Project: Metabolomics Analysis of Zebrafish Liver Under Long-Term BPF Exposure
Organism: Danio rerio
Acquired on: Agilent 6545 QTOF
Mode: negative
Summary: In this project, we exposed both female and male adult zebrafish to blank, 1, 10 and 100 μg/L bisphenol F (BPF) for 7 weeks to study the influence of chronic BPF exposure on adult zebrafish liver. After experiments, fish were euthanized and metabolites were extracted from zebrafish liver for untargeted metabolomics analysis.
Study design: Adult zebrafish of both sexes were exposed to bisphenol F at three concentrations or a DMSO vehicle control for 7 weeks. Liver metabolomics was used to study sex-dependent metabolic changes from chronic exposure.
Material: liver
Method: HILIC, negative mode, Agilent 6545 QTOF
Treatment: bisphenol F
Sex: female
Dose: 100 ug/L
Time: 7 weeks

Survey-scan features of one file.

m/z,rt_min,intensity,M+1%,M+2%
138.0,5.04,2.8e3,-,-
293.2,5.04,4.6e2,-,-
237.1,5.04,4.1e2,-,-
310.1,5.07,2.1e3,15,24
169.1,5.07,4.1e2,-,-
179.1,5.11,2.0e3,-,-
88.0,5.11,4.9e2,-,-
174.0,5.12,6.0e2,-,-
173.1,5.12,4.5e2,-,-
194.9,5.16,1.2e3,-,-
95.0,5.19,1.0e4,-,-
173.0,5.19,3.5e3,-,-
165.0,5.21,6.2e3,-,-
154.9,5.21,7.0e2,-,-
232.9,5.21,5.4e2,-,-
157.1,5.21,4.6e2,-,-
337.9,5.22,1.6e3,-,-
175.0,5.22,4.2e2,-,-
280.1,5.25,1.7e3,-,-
101.0,5.25,5.4e2,-,-
560.9,5.25,4.2e2,-,-
335.0,5.27,5.8e2,-,-
309.0,5.29,1.7e3,-,-
145.0,5.29,8.7e2,-,-
239.0,5.29,7.0e2,-,-
115.1,5.29,4.2e2,-,-
135.0,5.30,3.5e4,4,-
327.1,5.30,6.8e2,-,-
236.1,5.32,5.5e2,-,-
354.0,5.32,4.3e2,-,-
180.1,5.34,2.2e3,-,-
167.0,5.37,4.9e3,-,-
101.0,5.37,7.5e2,-,-
303.0,5.37,4.4e2,-,-
335.1,5.39,6.3e2,-,-
222.1,5.39,5.0e2,-,-
174.0,5.40,1.9e3,-,-
339.9,5.40,6.6e2,-,-
377.0,5.42,4.8e2,-,-
127.0,5.45,5.2e2,-,-
83.0,5.47,7.3e2,-,-
307.0,5.47,7.1e2,-,-
185.0,5.47,4.9e2,-,-
203.1,5.49,2.7e5,5,1
415.1,5.49,9.9e3,14,3
99.0,5.49,3.1e3,-,-
171.0,5.49,2.2e3,-,-
407.1,5.49,2.1e3,21,-
414.1,5.49,2.0e3,-,-
429.1,5.49,8.5e2,-,-
385.0,5.49,5.8e2,-,-
403.0,5.50,1.5e3,17,-
102.1,5.52,9.6e2,-,-
395.1,5.54,1.4e3,19,-
121.0,5.57,4.0e2,-,-
113.0,5.59,1.3e3,-,-
391.1,5.60,2.3e3,17,-
383.1,5.60,2.2e3,-,-
390.1,5.60,7.0e2,-,-
487.1,5.60,4.3e2,-,-
455.1,5.62,6.4e2,-,-
104.0,5.64,2.6e3,-,-
113.0,5.64,2.4e3,-,-
245.0,5.65,1.3e4,7,-
101.0,5.65,2.2e3,-,-
366.1,5.65,1.2e3,-,-
196.1,5.65,5.0e2,-,-
179.1,5.67,1.5e4,6,-
119.0,5.67,5.5e3,7,-
367.1,5.67,4.8e3,17,-
143.0,5.67,1.5e3,-,-
463.1,5.67,6.7e2,-,-
225.1,5.67,5.1e2,-,-
242.1,5.67,4.8e2,-,-
248.1,5.67,4.1e2,-,-
89.0,5.69,1.1e4,4,-
215.0,5.69,4.0e3,8,-
71.0,5.69,2.7e3,-,-
161.0,5.69,2.6e3,-,-
784.2,5.69,1.7e3,28,-
116.9,5.69,1.3e3,-,-
361.0,5.69,1.1e3,-,-
283.0,5.69,9.8e2,-,-
85.0,5.69,4.3e2,-,-
359.1,5.70,3.8e3,15,-
217.0,5.70,1.3e3,-,-
173.1,5.70,7.0e2,-,-
354.1,5.70,4.8e2,-,-
344.1,5.70,4.4e2,-,-
149.0,5.72,6.0e2,-,-
349.2,5.72,5.3e2,-,-
353.2,5.72,5.3e2,-,-
215.1,5.72,4.2e2,-,-
195.1,5.74,6.4e3,-,-
236.1,5.74,1.0e3,-,-
131.0,5.74,6.9e2,-,-
102.1,5.74,5.1e2,-,-
220.0,5.75,1.4e3,-,-
209.0,5.75,4.7e2,-,-
165.0,5.77,6.4e3,-,-
107.0,5.77,4.4e2,-,-
85.0,5.80,4.4e2,-,-
128.0,5.84,2.2e3,-,-
173.0,5.84,1.1e3,-,-
172.0,5.84,1.1e3,-,-
191.1,5.84,4.6e2,-,-
160.1,5.85,2.1e3,-,-
308.1,5.87,4.0e2,-,-
113.0,5.88,2.5e3,-,-
124.0,5.88,1.0e3,-,-
85.0,5.88,4.0e2,-,-
298.1,5.90,7.6e3,10,-
174.0,5.90,2.3e3,-,-
547.2,5.90,1.1e3,-,-
146.0,5.92,1.8e3,-,-
347.1,5.92,4.6e2,-,-
175.0,5.93,8.9e4,4,1
118.1,5.93,1.1e4,6,-
87.0,5.93,1.6e3,-,-
115.0,5.93,1.4e3,-,-
304.1,5.95,5.3e3,13,7
351.1,5.95,1.5e3,-,-
363.1,5.95,1.3e3,-,-
300.0,5.98,2.5e3,-,-
320.1,6.02,9.7e2,-,-
168.0,6.03,7.5e2,-,-
88.0,6.05,1.9e4,3,-
130.1,6.05,9.6e3,-,-
624.1,6.05,7.0e2,-,-
124.0,6.07,3.9e5,2,3
249.0,6.07,3.2e4,4,7
80.0,6.07,9.1e3,4,4
499.1,6.07,2.2e3,-,-
749.1,6.07,5.3e2,-,-
505.1,6.07,5.1e2,-,-
374.0,6.07,5.0e2,-,-
501.0,6.07,4.3e2,-,-
874.1,6.07,4.2e2,-,-
381.1,6.15,5.5e2,-,-
171.0,6.17,2.0e3,-,-
318.1,6.18,3.3e3,11,-
195.0,6.18,1.4e3,-,-
279.1,6.23,1.8e3,-,-
108.0,6.23,4.5e2,-,-
271.0,6.25,5.3e2,-,-
155.0,6.27,5.8e2,-,-
298.0,6.28,1.2e3,-,-
195.1,6.30,5.0e3,7,-
403.6,6.30,1.2e3,-,-
116.9,6.30,6.8e2,-,-
808.1,6.32,1.9e3,28,-
173.0,6.32,1.3e3,-,-
309.1,6.32,6.3e2,-,-
154.1,6.35,1.2e4,7,-
319.0,6.35,7.2e2,-,-
125.0,6.35,4.6e2,-,-
237.1,6.35,4.1e2,-,-
300.1,6.37,1.3e3,-,-
365.1,6.40,5.3e2,-,-
337.1,6.40,4.4e2,-,-
145.1,6.42,7.5e4,4,1
127.1,6.42,2.1e3,-,-
481.2,6.42,5.0e2,-,-
173.0,6.42,4.4e2,-,-
291.1,6.43,3.3e3,12,-
313.1,6.43,1.8e3,-,-
205.0,6.43,1.5e3,-,-
128.0,6.43,7.2e2,-,-
131.0,6.50,9.4e3,5,-
277.1,6.50,7.3e2,-,-
114.0,6.50,4.9e2,-,-
195.1,6.50,4.5e2,-,-
147.0,6.51,1.4e3,-,-
113.0,6.51,7.8e2,-,-
191.0,6.55,1.9e3,-,-
116.9,6.55,5.3e2,-,-
87.0,6.55,4.8e2,-,-
664.1,6.56,3.1e3,28,-
161.0,6.56,1.5e3,-,-
129.0,6.56,9.7e2,-,-
209.0,6.56,8.9e2,-,-
83.0,6.56,5.3e2,-,-
175.0,6.58,5.8e2,-,-
189.0,6.58,5.5e2,-,-
346.1,6.60,1.5e4,11,-
458.1,6.60,7.7e2,-,-
252.0,6.60,4.7e2,-,-
111.0,6.61,4.7e3,-,-
418.1,6.61,1.4e3,-,-
173.0,6.61,8.7e2,-,-
79.0,6.63,2.4e3,-,-
653.1,6.63,1.6e3,25,-
104.0,6.63,6.9e2,-,-
306.1,6.68,1.0e5,8,3
613.2,6.68,2.4e3,24,-
152.5,6.68,6.6e2,-,-
272.1,6.68,5.4e2,-,-
188.1,6.70,4.4e2,-,-
635.1,6.70,4.0e2,-,-
102.1,6.73,3.0e3,-,-
